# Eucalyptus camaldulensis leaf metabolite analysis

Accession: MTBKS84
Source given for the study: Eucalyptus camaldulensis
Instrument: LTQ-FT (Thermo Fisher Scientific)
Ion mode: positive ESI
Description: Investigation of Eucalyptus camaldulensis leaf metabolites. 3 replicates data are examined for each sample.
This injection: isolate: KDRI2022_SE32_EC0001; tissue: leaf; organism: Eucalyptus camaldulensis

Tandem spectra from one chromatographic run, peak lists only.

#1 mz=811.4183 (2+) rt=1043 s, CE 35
666.2530  15, 680.1481  52, 681.0213  13, 722.7736  16, 728.0204  6, 736.3192  30, 737.0262  100, 788.1945  18, 789.0150  6, 793.3190  7, 794.0601  5, 801.7456  5, 1065.4757  7, 1066.4948  6, 1164.5176  13, 1165.5403  15, 1166.6361  4, 1221.6216  5, 1222.6151  6

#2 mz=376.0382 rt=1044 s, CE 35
307.9827  100

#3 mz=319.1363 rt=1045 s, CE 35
157.1449  100, 185.0778  7, 273.0781  10, 301.0797  11

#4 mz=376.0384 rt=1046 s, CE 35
307.9914  100

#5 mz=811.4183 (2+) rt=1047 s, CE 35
666.4883  13, 680.1950  53, 680.9933  14, 722.8137  13, 728.1085  6, 736.7444  100, 737.5408  24, 788.3283  21, 789.0866  4, 793.2780  5, 793.9893  8, 801.8515  6, 1065.5636  6, 1066.5764  6, 1164.5490  12, 1165.5640  16, 1166.6248  5, 1221.5886  4, 1222.5990  6

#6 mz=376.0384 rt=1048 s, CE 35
307.9636  100

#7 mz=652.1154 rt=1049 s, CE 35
277.1392  41, 303.0113  16, 315.0763  73, 321.0903  89, 332.2479  5, 332.9816  60, 338.7337  25, 381.3079  5, 413.2758  5, 440.1606  10, 446.9233  9, 455.2803  6, 464.4459  4, 465.0991  5, 570.7664  7, 598.5589  5, 605.8726  8, 616.9258  44, 620.3259  14, 625.1550  10, 633.5736  20, 634.5754  100

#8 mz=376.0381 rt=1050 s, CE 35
307.9600  100

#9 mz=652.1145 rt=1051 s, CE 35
277.1081  39, 302.9991  16, 305.9342  5, 315.0869  78, 321.0381  100, 332.9447  75, 338.7712  26, 408.1115  4, 413.4858  7, 446.9717  17, 455.0856  7, 464.5193  8, 465.1319  11, 490.5687  5, 561.4250  4, 605.4445  9, 616.4153  18, 617.0453  43, 624.5618  7, 633.6244  16, 634.6441  100

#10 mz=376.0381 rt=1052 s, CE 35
307.9766  100

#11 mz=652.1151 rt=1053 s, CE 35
277.1005  41, 297.2123  6, 303.1362  20, 315.0034  78, 321.0773  85, 332.1971  6, 332.9983  72, 338.9460  35, 413.1066  10, 440.2579  15, 446.9747  18, 464.9166  7, 581.2369  6, 606.2444  13, 616.3517  17, 617.0024  63, 620.1932  5, 624.2734  9, 625.2095  8, 633.2531  19, 634.6248  100, 635.4363  9

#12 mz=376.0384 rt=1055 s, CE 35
307.9420  100

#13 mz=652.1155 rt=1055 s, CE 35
277.1435  37, 303.1003  16, 315.0884  72, 321.0699  100, 332.8859  75, 338.8672  13, 440.4484  12, 446.8989  7, 454.8682  11, 464.9794  11, 554.3244  7, 558.1772  10, 605.9889  22, 607.1257  10, 608.3126  9, 616.7924  73, 620.3593  10, 625.3466  7, 632.4537  7, 633.3879  23, 634.4301  91, 635.3348  13

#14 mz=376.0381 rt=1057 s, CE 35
307.9489  100

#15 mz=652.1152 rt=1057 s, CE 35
277.1200  33, 315.0607  34, 321.1471  49, 332.8257  41, 338.8401  18, 431.4491  8, 440.3938  19, 446.7510  10, 455.1496  10, 486.1252  7, 532.1102  7, 584.8150  9, 605.9732  18, 608.1893  9, 609.3322  7, 616.1633  10, 616.9046  37, 620.4618  14, 625.2578  11, 633.3703  35, 634.4910  100, 635.2312  19

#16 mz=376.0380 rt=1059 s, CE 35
307.9958  100

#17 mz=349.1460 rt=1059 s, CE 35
187.1913  100

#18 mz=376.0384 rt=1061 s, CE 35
307.9609  100

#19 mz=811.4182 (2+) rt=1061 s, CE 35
666.1557  13, 680.1292  50, 680.9528  6, 722.3979  7, 723.1218  9, 727.7151  4, 736.6312  100, 737.5107  14, 787.9095  9, 788.5766  11, 793.6456  8, 801.7402  6, 1065.4927  7, 1066.5496  4, 1164.5449  15, 1165.5612  10, 1221.5615  6, 1222.5898  5

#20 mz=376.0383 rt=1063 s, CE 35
307.9919  100

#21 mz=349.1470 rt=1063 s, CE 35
187.1100  100

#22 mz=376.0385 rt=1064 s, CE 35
307.9735  100

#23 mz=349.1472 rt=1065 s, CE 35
187.1308  100

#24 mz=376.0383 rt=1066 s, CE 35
307.9807  100

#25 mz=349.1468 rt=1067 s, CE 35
187.1298  100

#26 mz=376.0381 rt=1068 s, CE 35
307.9673  100

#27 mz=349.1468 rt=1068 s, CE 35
187.0964  100

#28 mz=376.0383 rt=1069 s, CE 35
307.9557  100

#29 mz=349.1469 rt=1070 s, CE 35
187.1650  100

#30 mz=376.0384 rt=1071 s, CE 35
307.9796  100
